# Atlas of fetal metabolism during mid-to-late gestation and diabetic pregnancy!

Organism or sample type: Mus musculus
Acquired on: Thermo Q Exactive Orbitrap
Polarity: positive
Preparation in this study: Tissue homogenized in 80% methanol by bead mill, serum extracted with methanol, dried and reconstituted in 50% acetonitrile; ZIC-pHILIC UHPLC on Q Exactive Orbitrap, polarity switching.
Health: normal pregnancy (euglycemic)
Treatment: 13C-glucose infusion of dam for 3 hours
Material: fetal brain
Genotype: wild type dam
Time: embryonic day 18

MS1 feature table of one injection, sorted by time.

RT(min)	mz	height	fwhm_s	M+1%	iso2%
4.69	204.1409	8.5e4	35	-	-
4.69	132.1117	6.9e4	28	-	-
4.69	204.2001	6.9e4	25	-	-
4.69	186.1117	6.9e4	35	-	-
4.69	164.0911	6.3e4	44	-	-
4.69	174.1118	5.5e4	25	-	-
4.69	102.0662	5.1e4	28	-	-
4.69	204.0821	4.4e4	32	-	-
4.69	449.2217	2.3e4	25	-	-
4.69	420.1952	2.2e4	51	-	-
4.69	300.1190	2.1e4	57	-	-
4.69	159.0620	1.9e4	41	-	-
4.69	121.0574	1.8e4	19	-	-
4.69	100.1113	1.8e4	22	-	-
4.69	366.2100	1.6e4	16	-	-
4.75	118.0666	9.6e4	38	-	-
4.75	204.1436	7.3e4	16	-	-
4.75	132.1081	7.1e4	29	-	-
4.75	209.0678	6.0e4	85	-	-
4.75	204.1064	5.4e4	35	-	-
4.75	206.1626	4.6e4	22	-	-
4.75	197.0580	2.5e4	53	-	-
4.80	150.0763	1.7e5	22	-	-
4.80	118.0504	1.5e5	16	-	-
4.80	320.1798	1.2e5	25	25	-
4.80	132.0973	9.8e4	22	-	-
4.80	150.1065	8.2e4	25	-	-
4.80	172.0596	7.7e4	35	-	-
4.80	427.1066	6.9e4	19	-	-
4.80	117.9831	6.6e4	19	-	-
4.80	217.1172	6.3e4	38	-	-
4.80	150.0659	6.1e4	25	-	-
4.80	132.0923	5.3e4	19	-	-
4.80	321.2002	3.4e4	19	-	-
4.80	191.1018	3.0e4	31	-	-
4.80	368.1467	2.9e4	16	-	-
4.80	213.0745	2.8e4	25	-	-
4.80	129.0655	2.5e4	44	-	-
4.80	194.0973	1.8e4	60	-	-
4.85	118.0790	1.5e5	38	-	-
4.85	418.1370	1.3e5	25	18	-
4.85	400.1807	1.1e5	25	14	-
4.85	445.1626	9.2e4	57	-	-
4.85	338.1359	7.4e4	19	-	-
4.85	388.1876	6.9e4	28	-	-
4.85	112.0868	6.9e4	190	-	-
4.85	194.0215	6.3e4	22	-	-
4.85	204.1001	5.2e4	31	-	-
4.85	292.1487	4.6e4	32	-	-
4.85	332.0949	3.2e4	22	-	-
4.85	227.0416	3.1e4	28	-	-
4.85	193.1539	3.1e4	22	-	-
4.85	172.0395	2.9e4	19	-	-
4.85	446.0679	2.9e4	89	-	-
4.85	282.0990	2.7e4	32	-	-
4.85	336.1749	2.5e4	22	-	-
4.85	214.1257	2.4e4	79	-	-
4.85	184.0632	2.4e4	35	-	-
4.85	170.0415	2.1e4	19	-	-
4.85	532.2665	2.0e4	19	-	-
4.85	468.2415	1.6e4	95	-	-
4.91	150.0515	1.6e5	25	-	-
4.91	235.1639	1.3e5	25	-	-
4.91	150.0087	9.9e4	28	-	-
4.91	150.0498	7.1e4	28	-	-
4.91	176.1386	7.0e4	28	-	-
4.91	151.0547	6.6e4	25	-	-
4.91	502.1554	5.7e4	25	-	-
4.91	559.1474	4.4e4	16	-	-
4.91	288.1901	3.1e4	22	-	-
4.91	252.1613	2.7e4	22	-	-
4.91	280.1611	2.0e4	41	-	-
4.91	74.0235	1.8e4	12	-	-
4.91	166.0523	1.6e4	22	-	-
4.91	186.2208	1.5e4	35	-	-
4.96	150.0369	1.6e5	28	-	-
4.96	341.1339	8.4e4	22	-	-
4.96	423.1809	7.1e4	220	-	-
4.96	118.1892	6.7e4	25	-	-
4.96	102.0550	4.9e4	31	-	-
4.96	150.0826	3.9e4	12	-	-
4.96	434.3323	2.7e4	188	-	-
4.96	106.0498	2.6e4	22	-	-
4.96	176.1274	2.5e4	60	-	-
4.96	310.1743	2.5e4	47	-	-
4.96	236.1117	2.0e4	166	-	-
4.96	189.0816	1.9e4	19	-	-
4.96	336.1909	1.6e4	19	-	-
4.96	348.1568	1.5e4	44	-	-
5.01	119.0158	1.4e5	29	-	-
5.01	205.0812	1.2e5	29	11	-
5.01	136.0421	1.1e5	22	-	-
5.01	201.0861	3.6e4	32	-	-
5.01	354.1460	2.5e4	16	-	-
5.01	495.1570	2.4e4	19	-	-
5.01	293.1516	2.2e4	19	-	-
5.01	382.0553	2.0e4	12	-	-
5.01	188.1385	2.0e4	16	-	-
5.01	146.0264	1.9e4	35	-	-
5.01	189.0673	1.8e4	25	-	-
5.01	159.0757	1.6e4	38	-	-
5.06	243.0519	1.7e5	25	18	-
5.06	118.0689	1.3e5	12	-	-
5.06	372.1493	1.2e5	32	15	-
5.06	118.1040	1.0e5	16	-	-
5.06	249.0597	6.8e4	25	-	-
5.06	218.1126	6.1e4	51	-	-
5.06	170.9690	4.1e4	16	-	-
5.06	431.1663	3.1e4	19	-	-
5.06	143.0720	2.4e4	16	-	-
5.06	231.1329	2.1e4	32	-	-
5.06	178.0855	2.0e4	22	-	-
5.06	141.0904	1.8e4	28	-	-
5.06	152.0699	1.7e4	19	-	-
5.06	231.1425	1.5e4	35	-	-
5.06	175.1070	1.4e4	60	-	-
5.11	144.0801	1.3e5	25	-	-
5.11	159.0910	9.4e4	28	-	-
5.11	146.0805	8.2e4	28	-	-
5.11	170.0593	6.5e4	25	-	-
5.11	205.0637	5.8e4	31	-	-
5.11	375.2006	5.2e4	25	-	-
5.11	119.0923	5.0e4	38	-	-
5.11	308.1588	4.7e4	25	-	-
5.11	119.0926	3.2e4	13	-	-
5.11	205.0182	2.8e4	25	-	-
5.11	406.1796	2.8e4	41	-	-
5.11	443.2264	2.7e4	22	-	-
5.11	118.1082	2.5e4	34	-	-
5.11	246.1628	2.5e4	25	-	-
5.11	227.1128	2.1e4	76	-	-
5.11	121.0392	1.9e4	19	-	-
5.11	186.1230	1.9e4	51	-	-
5.16	258.1071	1.0e5	22	-	-
5.16	191.0542	7.1e4	28	-	-
5.16	150.0796	6.3e4	32	-	-
5.16	350.1015	5.4e4	16	-	-
5.16	138.0377	4.9e4	26	-	-
5.16	332.1450	3.1e4	19	-	-
5.16	257.1230	3.0e4	32	-	-
5.16	182.0474	3.0e4	22	-	-
5.16	208.0807	2.0e4	22	-	-
5.16	180.1586	1.7e4	60	-	-
5.16	235.0912	1.6e4	19	-	-
5.16	198.1116	1.5e4	47	-	-
5.16	174.0754	1.3e4	26	-	-
5.16	110.0713	1.3e4	28	-	-
5.16	211.8468	1.3e4	35	-	-
5.22	232.1168	8.4e4	31	-	-
5.22	405.1402	7.5e4	19	-	-
5.22	199.0627	7.4e4	26	-	-
5.22	147.0758	7.2e4	35	-	-
5.22	434.1198	6.9e4	26	-	-
5.22	266.1010	6.8e4	25	-	-
5.22	261.1432	6.1e4	28	-	-
5.22	205.1175	4.1e4	67	-	-
5.22	261.1796	4.0e4	28	-	-
5.22	245.0150	3.3e4	26	-	-
5.22	295.1274	3.0e4	25	-	-
5.22	206.0660	2.4e4	290	-	-
5.22	274.1746	2.3e4	101	-	-
5.22	456.1016	2.3e4	19	-	-
5.22	126.0657	1.5e4	13	-	-
5.22	301.0099	1.4e4	19	-	-
5.27	245.1596	1.5e5	32	-	-
5.27	512.1714	7.3e4	16	-	-
5.27	138.0363	4.9e4	25	-	-
5.27	218.0777	4.2e4	19	-	-
5.27	138.0730	3.8e4	22	-	-
5.27	304.1140	3.3e4	16	-	-
5.27	325.1589	2.6e4	22	-	-
5.27	426.1847	2.3e4	13	-	-
5.27	230.1012	2.1e4	22	-	-
5.27	234.0961	1.8e4	16	-	-
5.27	305.1690	1.4e4	19	-	-
5.33	212.1251	1.2e5	29	-	-
5.33	448.1803	7.8e4	16	-	-
5.33	162.1117	5.7e4	29	-	-
5.33	212.0517	3.0e4	41	-	-
5.33	444.1350	2.9e4	16	-	-
5.33	174.9971	2.6e4	16	-	-
5.33	244.1035	2.4e4	13	-	-
5.33	238.1272	2.3e4	25	-	-
5.33	278.1334	2.0e4	19	-	-
5.33	367.1419	1.7e4	16	-	-
5.33	216.0293	1.6e4	19	-	-
5.33	162.0213	1.5e4	32	-	-
5.33	151.0860	1.3e4	22	-	-
5.33	158.0958	1.1e4	29	-	-
5.38	217.1537	1.4e5	25	-	-
5.38	204.0858	1.3e5	41	-	-
5.38	212.0633	9.5e4	19	-	-
5.38	188.1274	9.4e4	29	-	-
5.38	217.0672	9.2e4	25	-	-
5.38	158.0442	8.2e4	22	-	-
5.38	212.1152	5.7e4	41	-	-
5.38	245.0888	5.3e4	29	-	-
5.38	197.0525	4.8e4	22	-	-
5.38	216.0970	4.3e4	25	-	-
5.38	359.1828	3.5e4	22	-	-
